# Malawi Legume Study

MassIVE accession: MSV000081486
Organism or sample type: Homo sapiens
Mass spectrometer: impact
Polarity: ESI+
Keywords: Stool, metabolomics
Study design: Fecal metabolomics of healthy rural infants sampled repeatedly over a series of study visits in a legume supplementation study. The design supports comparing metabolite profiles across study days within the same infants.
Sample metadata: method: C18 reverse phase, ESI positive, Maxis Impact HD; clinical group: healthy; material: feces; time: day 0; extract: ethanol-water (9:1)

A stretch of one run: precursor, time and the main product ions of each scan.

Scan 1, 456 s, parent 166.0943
mz,Abund
124.0855,999
166.0980,946
148.0855,152
83.0596,96
125.0739,66
84.0453,56
147.0979,56
149.0918,52
139.0607,47
150.0612,43
141.0631,35
158.8514,32
105.0333,31
125.0569,31

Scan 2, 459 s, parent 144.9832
mz,Abund
121.9665,999
85.0411,215
144.9794,152
104.0441,135
131.9554,57
102.0660,53
122.9693,47
123.9656,45
135.9708,39

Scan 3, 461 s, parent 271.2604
mz,Abund
230.1401,999
134.9961,590
271.2606,494
211.2033,365
256.0136,344
142.9709,333
190.9033,322
87.9774,301
174.0695,301
173.0933,279
97.0673,258
236.8831,247
219.9038,236
139.1117,226
215.0705,215
148.0856,204
229.1394,172

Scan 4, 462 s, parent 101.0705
mz,Abund
101.0711,999
83.0870,59

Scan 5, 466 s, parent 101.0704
mz,Abund
101.0721,999
88.9958,89

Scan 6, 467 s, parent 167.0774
mz,Abund
124.0869,999
125.0884,129
125.0706,115
150.0729,73
120.0818,44
112.0731,42
83.0622,40

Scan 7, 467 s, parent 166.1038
mz,Abund
124.0871,999
125.0828,129
149.0815,59
120.0816,56
124.8514,47
150.0669,40
125.9525,38

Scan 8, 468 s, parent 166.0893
mz,Abund
124.0860,999
125.0726,111
107.0582,99
125.0889,99
149.0811,85
148.0902,52
84.0446,33
93.0719,33
127.0525,33
85.0390,32

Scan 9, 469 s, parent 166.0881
mz,Abund
124.0878,999
148.0866,137
125.0838,128
150.0620,42
107.0636,31

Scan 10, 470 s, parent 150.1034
mz,Abund
150.1020,999
80.9476,217

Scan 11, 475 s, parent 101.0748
mz,Abund
98.0084,999
83.0863,631

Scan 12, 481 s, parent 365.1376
mz,Abund
365.1381,999
363.1889,16
243.0999,10
179.1056,8
193.0827,8
280.9029,8
352.6812,8
361.8341,8
205.1430,7
284.2922,7
209.1290,6
254.0547,6
263.9516,6
347.1646,6
308.2259,5
363.1537,5
85.0347,5
99.1123,5
226.9521,5

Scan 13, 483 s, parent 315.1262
mz,Abund
149.0604,999
105.0356,182
313.1643,109
184.8862,75
214.8780,70
148.9832,44
150.0611,44
183.0485,42
194.1089,42
263.1100,41
138.0588,39
151.0457,39
313.1949,39
225.0884,34
273.1408,34
189.8868,32
137.0907,31

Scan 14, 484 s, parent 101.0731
mz,Abund
101.0706,999
83.0871,47

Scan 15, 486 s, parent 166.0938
mz,Abund
166.0974,999
124.0882,802
125.0731,56
85.0384,38
150.0646,35
83.0631,34
121.9796,34
123.0950,33
148.0859,31
138.1300,29
84.0484,28
121.0633,27
155.1625,27
119.9787,26
124.0623,26

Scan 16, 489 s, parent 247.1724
mz,Abund
124.0865,999
247.1700,195
148.0886,137
206.1425,113
165.1137,102
125.0895,95
107.9742,75
178.0141,75
123.0821,62
154.0668,55
216.1347,55
222.9890,55
89.9644,53
189.0740,53
189.1158,49
232.1245,49
122.0927,44
98.0596,42
178.9781,38
184.8917,35

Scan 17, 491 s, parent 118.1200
mz,Abund
118.1221,999
76.9350,590
75.0544,541
94.9436,360
112.9518,344
98.9874,295
100.1129,262

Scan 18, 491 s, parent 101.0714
mz,Abund
101.0715,999
83.0868,95

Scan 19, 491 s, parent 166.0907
mz,Abund
124.0877,999
107.0604,154
148.0856,138
125.0746,111
120.0812,75
149.0636,55
150.0698,51
81.0434,45
142.9652,43
83.0619,32
122.0719,32
123.0775,32

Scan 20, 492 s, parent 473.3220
mz,Abund
361.1971,999
473.3235,680
417.2626,528
471.3348,380
305.1309,264
249.0691,181
337.0999,137
418.2476,137
250.0756,119
320.8616,83
203.0685,80
418.2904,80
217.0494,78
471.0521,78
470.3189,75
185.9029,67
308.9481,67
174.0371,65
353.3062,65
470.3591,65
123.0404,62
173.0348,60

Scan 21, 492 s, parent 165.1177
mz,Abund
124.0872,999
165.1148,288
125.0836,253
148.0856,107
83.0584,84
148.0714,81
149.0643,81
106.0397,75
117.9621,70
123.0969,55
126.0671,49
80.0499,46

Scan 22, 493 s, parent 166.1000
mz,Abund
166.0995,999
124.0876,975
150.0651,70
83.0624,68
149.0831,47
125.0672,41
163.0426,40
138.1024,33
126.0811,32
84.0372,30
125.0980,30

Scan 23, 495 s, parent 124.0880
mz,Abund
124.0873,999
83.0614,16
107.0616,14
106.1266,7

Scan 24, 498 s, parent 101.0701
mz,Abund
101.0716,999
89.0018,35

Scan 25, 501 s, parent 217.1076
mz,Abund
217.1050,999
119.0422,122
199.0934,86
198.1936,81
90.9758,69
157.0633,69
177.0786,60
215.0946,57
80.9470,48

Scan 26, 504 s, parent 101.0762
mz,Abund
83.0883,999
89.0041,460
98.0082,394

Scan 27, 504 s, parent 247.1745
mz,Abund
124.0879,999
125.0935,110
148.0900,85

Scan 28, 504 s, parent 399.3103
mz,Abund
399.3128,999
302.8116,91
85.0424,82
397.3155,82
82.9432,77
224.8856,75
259.1062,75
397.1734,75
321.8661,68
284.9399,61
397.2884,58
158.9631,56
194.9750,56
386.9795,56
237.1521,51
258.8068,51
295.1944,51
234.0279,49
187.0055,47
337.1004,47
351.1776,47
282.8234,40

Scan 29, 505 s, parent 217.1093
mz,Abund
217.1073,999
174.1021,113
202.1089,101
80.9489,97
211.7993,85
187.0834,81
88.0782,67
148.9363,62
108.9921,51
136.0899,51
123.0914,39

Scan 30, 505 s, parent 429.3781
mz,Abund
429.3778,999
427.3077,695
226.9549,352
90.9774,247
175.1163,190
411.3733,125
158.9660,119
427.2394,119
387.7581,108
297.9946,105
335.9732,88
263.0818,85
177.0984,79
318.6740,77
152.0069,71
169.0859,71
213.1724,71
235.1272,71
388.3213,71
128.9534,68
284.8197,68
358.9570,68

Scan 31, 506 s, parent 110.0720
mz,Abund
110.0730,999
97.0111,558
88.0063,264
106.0134,214
100.9408,55

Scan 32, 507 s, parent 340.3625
mz,Abund
340.3611,999
338.1098,686
163.0766,120
121.1032,72
303.8836,68
337.4184,66
278.9095,58
282.0947,56
284.1805,56
137.0960,52
152.9843,52
190.8974,52
105.0355,48
270.3170,44
271.1055,44
338.3453,44
278.9455,42
323.3253,40
135.0050,38
267.0929,38
87.9775,36
312.1509,36

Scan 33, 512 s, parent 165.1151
mz,Abund
124.0856,999
125.0854,226
148.0872,181
107.0614,97
106.0403,56
137.0830,55
120.0804,49
123.0919,43
133.9892,39
149.0802,37
98.0388,33

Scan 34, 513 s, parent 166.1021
mz,Abund
124.0862,999
148.0845,154
125.0715,139
83.0612,87
149.0789,46
151.0146,35

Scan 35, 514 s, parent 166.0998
mz,Abund
166.0977,999
124.0870,556
125.0817,108
148.0857,71
137.8705,27
108.0758,24
136.9669,23
81.0428,19
109.0756,18

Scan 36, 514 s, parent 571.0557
mz,Abund
571.0551,999
158.1101,153
300.2862,150
424.7256,150
186.1317,122
215.1457,122
458.7838,122
337.0901,116
495.3140,116
117.0898,112
194.0558,109
568.1401,102
568.5626,102
301.3084,99
273.1941,95
458.8307,95
568.4633,95
452.2368,92
324.8109,88
407.1858,88
568.3638,88
187.0280,85

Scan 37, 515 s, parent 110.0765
mz,Abund
97.0085,999
106.0136,991
88.0039,512
78.9984,232

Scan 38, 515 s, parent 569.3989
mz,Abund
81.0324,999
117.0942,939
184.8878,726
311.3075,726
157.1207,666
516.3544,605
141.0741,575
313.9576,575
561.5626,575
247.8329,560
301.0182,560
523.2516,560
430.9146,545
175.1288,469
215.1478,469
385.7429,469
213.1131,454
432.8759,439
467.0423,439
567.2967,439
99.0398,409
104.0104,409

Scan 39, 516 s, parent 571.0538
mz,Abund
571.0548,999
175.1325,162
117.0924,155
81.0324,137
263.9594,122
505.3316,97
337.1050,83
313.2068,77
186.1294,74
342.7705,74
247.8280,70
254.8829,59
351.2306,53
569.4825,53
279.1488,52
162.9102,46
357.1064,46
526.8873,46
177.0906,44
269.1407,44
441.3094,43
534.4741,41

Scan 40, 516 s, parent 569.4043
mz,Abund
233.1694,999
306.2045,899
175.1332,762
186.1249,749
117.0891,674
267.1849,575
226.9516,562
337.0954,512
291.2310,500
233.0215,487
244.1666,462
267.1536,450
553.3252,425
234.1812,400
335.1833,387
371.2297,387
85.1023,375
215.0779,375
217.1782,375
399.1841,375
99.0834,362
141.9478,362

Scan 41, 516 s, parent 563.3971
mz,Abund
561.3240,999
563.3899,317
282.2716,160
226.9454,122
124.0857,119
184.8841,119
327.3403,119
561.4159,119
310.3192,101
437.1859,101
102.9092,98
176.1355,95
409.7835,95
309.3249,92
117.0902,89
215.1463,89
252.8718,89
302.1993,86
186.1217,83
560.1879,83
244.1670,80
367.8394,80

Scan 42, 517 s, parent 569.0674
mz,Abund
117.0908,999
186.1253,890
565.5702,470
215.1481,445
567.3646,428
252.8921,361
283.2809,344
282.2809,336
158.9644,319
185.1146,319
145.0895,294
395.3692,285
487.3253,285
233.1759,277
107.0825,269
258.0112,269
310.3111,269
363.9161,269
508.2097,269
81.0307,260
226.8755,260
247.8148,260

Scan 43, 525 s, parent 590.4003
mz,Abund
590.3989,999
587.5499,774
588.5535,334
81.0316,106
117.0910,80
186.1265,71
286.8590,66
588.3837,64
233.1711,60
310.3068,59
291.2215,57
352.9024,57
409.2682,53
247.8361,52
184.8871,51
302.2155,51
588.8903,51
588.5001,51
244.1629,50
215.1465,49
587.4803,47
371.2381,45

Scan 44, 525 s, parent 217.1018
mz,Abund
217.1038,999
90.9765,153
80.9486,105
104.0067,44
184.8875,38
198.1464,36
132.0765,33
191.9921,33
189.1062,25

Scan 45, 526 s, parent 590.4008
mz,Abund
587.5494,999
590.4011,837
588.5482,494
244.1646,130
117.0898,112
588.3922,98
247.8275,75
81.0308,73
233.1739,58
273.1685,53
215.1510,52
587.4290,50
175.1349,46
267.1697,46
186.1272,45
184.8861,43
226.9506,42
151.0123,34
190.1041,32
536.4294,32
252.8734,31
352.9084,31

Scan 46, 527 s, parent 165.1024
mz,Abund
124.0863,999
148.0825,143
83.0580,70
107.0634,67
125.0755,64
85.0412,50
80.9499,41
150.0646,35
125.1075,34
137.0595,32
106.0660,31

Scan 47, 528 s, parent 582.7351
mz,Abund
117.0909,999
81.0333,575
87.0448,505
157.1027,484
273.1849,414
186.1225,404
248.1651,383
195.9741,373
215.1314,343
301.1356,343
332.2379,343
380.6721,343
574.9121,343
162.1294,323
263.9557,323
554.8869,323
244.1719,313
303.8659,313
282.1876,303
579.8831,303
322.1591,293
176.1465,283

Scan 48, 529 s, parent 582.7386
mz,Abund
117.0918,999
158.9639,361
215.1435,333
186.1232,326
389.2814,319
242.8445,312
351.0143,283
579.3830,276
579.9210,269
311.2994,262
226.9524,255
171.1419,248
165.1257,241
185.1556,241
188.0841,241
248.1691,234
275.9897,227
390.2670,227
579.8743,227
269.1295,220
418.3063,220
507.9129,220

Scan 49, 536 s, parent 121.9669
mz,Abund
121.9634,999
103.9552,125

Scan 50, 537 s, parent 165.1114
mz,Abund
124.0865,999
165.1128,351
125.0744,82
107.0636,80
84.0451,51
137.9797,33

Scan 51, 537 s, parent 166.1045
mz,Abund
124.0864,999
148.0856,130
125.0778,79
107.0603,66
149.0683,57
84.0459,43

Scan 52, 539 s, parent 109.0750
mz,Abund
109.0746,999
93.0452,63

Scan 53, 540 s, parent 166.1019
mz,Abund
124.0869,999
148.0815,115
125.0810,98
84.0435,92
83.0597,71
151.0090,45
147.0918,38
121.0807,31
107.0600,30

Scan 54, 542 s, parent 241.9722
mz,Abund
195.9733,999
90.9766,922
199.0551,884
226.1275,653
200.0926,615
158.9388,519
184.8893,519
107.9653,500
172.1114,461
173.0799,461
182.8818,442
197.9926,423
219.9874,404
179.9591,384
240.1164,384
184.2068,365
226.1844,346
185.0924,307

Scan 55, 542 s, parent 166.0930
mz,Abund
124.0863,999
148.0858,100
125.0848,74
107.0558,38

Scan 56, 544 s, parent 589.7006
mz,Abund
587.5484,999
235.9637,58
261.1749,51
587.3872,47
368.9479,46
87.0461,44
494.8998,39
218.9217,38
337.1029,36
226.9416,34
233.1831,34
169.0332,33
315.2103,33
195.9673,32
343.1687,32
81.0362,31
267.9239,31
186.8884,30
352.8090,30

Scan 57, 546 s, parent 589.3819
mz,Abund
587.5507,999
589.3835,162
200.1258,63
494.8968,59
243.1167,53
261.1575,53
252.0913,50
233.0282,49
315.2003,46
579.5021,46
81.0299,44
179.1459,44
587.4102,41
184.8883,40
195.9709,40
206.1433,40
451.1779,40
218.9975,39
158.9386,37
166.0133,37
296.1930,37
431.9265,37

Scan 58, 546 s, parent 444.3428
mz,Abund
107.9669,999
399.2366,712
233.0781,560
270.0974,530
266.8974,515
306.2790,515
263.9610,500
401.2659,484
343.1650,469
211.0376,424
250.8822,424
170.9636,409
172.9902,409
239.9994,409
242.8292,394
122.9406,378
287.1190,378
441.2081,378
306.0056,363
179.0673,348
195.9688,348
226.9020,348

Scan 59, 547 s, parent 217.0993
mz,Abund
80.9482,999
90.9770,640
160.1160,345
192.0300,295
136.0892,274
82.9450,260
157.0344,176
173.9918,169
176.1242,169
132.0813,141
122.0676,127
150.9310,127
187.1113,127

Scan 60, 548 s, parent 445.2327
mz,Abund
443.3351,999
445.2385,958
184.8937,83
399.2543,83
400.2302,83
195.9664,74
207.1099,66
111.0109,55
132.9616,53
138.1325,53
263.9632,53
399.2340,53
147.0146,51
140.0688,49
371.2234,49
387.2013,49
101.0427,47
208.8895,47
259.0351,45
107.9651,44
175.1321,44
184.9963,44

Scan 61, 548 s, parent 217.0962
mz,Abund
80.9481,999
90.9783,922
162.0979,815
93.0456,291
215.0994,242
189.1133,184
145.0636,175
201.0687,165

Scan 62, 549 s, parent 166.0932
mz,Abund
124.0864,999
148.0866,104
107.0595,85
125.0812,69
84.0449,46
149.0656,37

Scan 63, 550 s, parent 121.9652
mz,Abund
121.9645,999
95.0483,104
95.0619,99
81.0426,78
